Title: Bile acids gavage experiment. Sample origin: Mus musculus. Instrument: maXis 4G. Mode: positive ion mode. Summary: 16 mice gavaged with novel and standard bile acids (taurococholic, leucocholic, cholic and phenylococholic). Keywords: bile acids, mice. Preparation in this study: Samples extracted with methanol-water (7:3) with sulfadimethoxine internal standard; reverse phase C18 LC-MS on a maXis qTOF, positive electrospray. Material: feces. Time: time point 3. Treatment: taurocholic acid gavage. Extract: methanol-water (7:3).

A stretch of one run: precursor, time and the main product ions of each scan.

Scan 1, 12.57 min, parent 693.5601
mz,intensity
693.5640,999
353.2641,120
226.9492,51
135.0039,23
363.2915,23
356.0415,22
354.2698,21
560.5233,21
316.0516,21
266.1573,20
289.0056,20
159.1389,19
285.0340,19
192.0762,18
283.0486,18
483.3685,18
123.0839,18
232.0716,17
324.1737,17
180.0776,17
213.0088,17
488.2166,16

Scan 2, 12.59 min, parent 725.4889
mz,intensity
685.4332,999
686.4388,341
226.9535,137
277.1495,93
315.0023,85
425.2090,82
687.4214,79
655.3411,78
335.2087,74
81.0746,69
316.9440,64
421.1362,61
467.1757,61
103.0167,60
456.0985,60
99.0908,59
659.2825,59
367.1386,58
315.0909,57
525.0760,56
195.0562,56
447.2802,56

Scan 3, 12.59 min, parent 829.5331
mz,intensity
693.5627,999
694.5656,402
226.9512,283
695.6009,135
334.9543,82
195.1014,75
213.1100,75
139.0741,69
295.1605,69
195.0410,66
559.5098,62
182.0917,58
491.2156,58
109.1019,56
485.0164,56
103.0812,55
424.9054,55
435.0071,51
763.5714,51
273.1102,51
295.1002,51
135.0011,50

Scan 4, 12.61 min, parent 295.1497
mz,intensity
90.9817,999
237.1099,793
179.0673,719
158.9642,426
195.0999,231
235.1021,165
162.0535,122
293.1349,114
137.0607,98
123.0486,83
124.0498,77
223.0822,73
236.0920,65
165.0595,64
293.1721,63
90.9534,63
97.0699,61
181.0778,61
175.0717,60
138.0930,58
203.1037,54
293.0981,53

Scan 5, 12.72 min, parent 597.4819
mz,intensity
597.4891,999
181.0890,54
237.1101,46
349.2004,45
226.9572,41
209.0797,40
295.1106,37
595.3383,33
181.0690,31
595.3939,30
120.9914,29
411.1872,29
438.2271,29
283.2554,29
309.1544,29
393.1466,29
226.9304,27
317.9931,27
187.1245,27
229.0850,27
158.9724,27
205.1608,27

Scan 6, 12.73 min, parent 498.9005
mz,intensity
226.9505,999
158.9666,331
123.0441,113
267.1120,91
293.1486,85
497.2580,74
261.0356,72
181.0873,71
135.0127,66
318.1698,63
182.0915,62
263.1534,61
219.1189,60
295.1442,58
177.0727,57
287.2321,56
141.0543,55
407.1957,54
217.1211,53
251.1597,53
497.2173,52
453.2747,51

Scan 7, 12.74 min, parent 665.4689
mz,intensity
597.4869,999
598.4984,320
226.9500,209
599.4950,85
311.2951,75
295.1402,69
135.0087,67
663.4532,67
87.0476,66
291.1518,63
321.1725,57
322.1307,56
309.2336,56
207.0953,54
211.0928,54
175.0392,52
197.1364,51
215.1497,50
324.9806,50
369.1597,49
349.1883,48
362.9189,48

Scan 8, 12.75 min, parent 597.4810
mz,intensity
597.4814,999
158.9651,44
90.9824,40
191.1020,40
100.9656,28
175.0334,26
261.1211,24
193.0768,23
207.0987,23
329.2103,22
135.0071,21
190.0837,21
230.9873,21
295.1516,21
384.1199,21
351.1882,21
180.0580,20
196.1072,20
235.0911,20
162.0526,19
210.0872,19
394.8753,19

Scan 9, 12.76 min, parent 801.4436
mz,intensity
226.9510,999
158.9653,538
90.9820,113
597.4893,82
737.5398,63
132.9939,63
441.2390,52
559.4985,49
144.1134,48
420.8479,48
160.9671,44
363.1831,44
551.1185,41
737.5018,40
634.4301,40
695.4936,40
175.1385,38
271.1123,38
481.7993,38
291.1592,38
315.1547,38
353.1660,38

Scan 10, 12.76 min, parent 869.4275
mz,intensity
226.9536,999
158.9647,252
597.4754,138
294.9432,130
295.1512,87
227.9569,57
293.1365,57
129.0936,41
519.3090,38
162.0187,37
465.0320,37
174.0497,33
667.5531,33
325.0669,32
869.4357,32
123.0433,32
431.0512,31
271.1432,31
866.8741,31

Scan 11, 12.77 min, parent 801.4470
mz,intensity
226.9528,999
158.9669,681
90.9813,110
737.5460,86
123.0497,84
597.4675,69
187.0071,64
458.2368,63
195.1012,59
598.4849,55
270.0767,53
101.0674,52
411.2300,51
663.2339,50
227.9555,50
408.0012,48
439.2235,48
211.0899,47
333.2041,46
434.9333,46
615.5342,46
222.1131,45

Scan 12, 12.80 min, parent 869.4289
mz,intensity
226.9505,999
158.9635,165
597.4808,111
295.1471,90
295.1109,66
430.9086,50
90.9784,49
497.2009,46
294.9384,44
507.2259,43
151.1479,42
293.1020,42
458.9566,42
237.1161,41
409.1801,41
159.9709,40
369.1826,39
553.1766,39
294.9131,38
621.4125,38
420.9657,37
601.2484,37

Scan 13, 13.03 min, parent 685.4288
mz,intensity
685.4357,999
226.9562,105
219.0571,100
158.9625,99
197.0840,87
411.0397,87
329.0979,81
353.1573,70
145.0272,68
481.2250,60
324.1518,59
369.1454,59
354.8290,58
155.0719,57
147.1059,56
270.9884,55
297.2795,53
303.1084,52
259.1270,51
275.0436,51
275.1320,51

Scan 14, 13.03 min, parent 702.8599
mz,intensity
226.9517,999
362.9239,189
135.0026,121
158.9642,84
563.4478,83
253.0991,77
123.0450,68
435.2048,61
401.0311,59
382.2211,58
430.9097,57
238.9520,55
253.1423,53
349.1282,53
294.9626,52
312.0030,52
244.9884,48
218.0819,48
379.2042,48
197.9793,47
347.1200,46
197.0773,45

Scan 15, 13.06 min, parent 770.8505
mz,intensity
226.9511,999
430.9156,137
369.1412,110
135.0007,95
237.1154,94
296.9911,84
428.1917,77
200.9559,75
418.3530,71
428.8840,69
203.1682,63
173.1159,62
768.7303,62
124.0126,61
247.1247,61
183.0610,58
309.1729,58
139.0751,57
270.2548,53
186.1257,52
341.1013,52
362.9211,52

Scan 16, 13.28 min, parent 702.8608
mz,intensity
226.9513,999
362.9278,118
158.9667,107
294.9342,57
430.9137,42
227.9571,32
90.9785,20
476.8686,15
310.9242,14
430.8596,13
202.9605,12
228.9528,11
498.8956,11
200.9566,10
148.9284,10
378.9207,10

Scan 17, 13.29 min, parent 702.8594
mz,intensity
226.9512,999
362.9274,136
158.9671,113
430.9101,56
294.9370,47
227.9550,37
90.9819,18
364.9189,14
363.9189,12
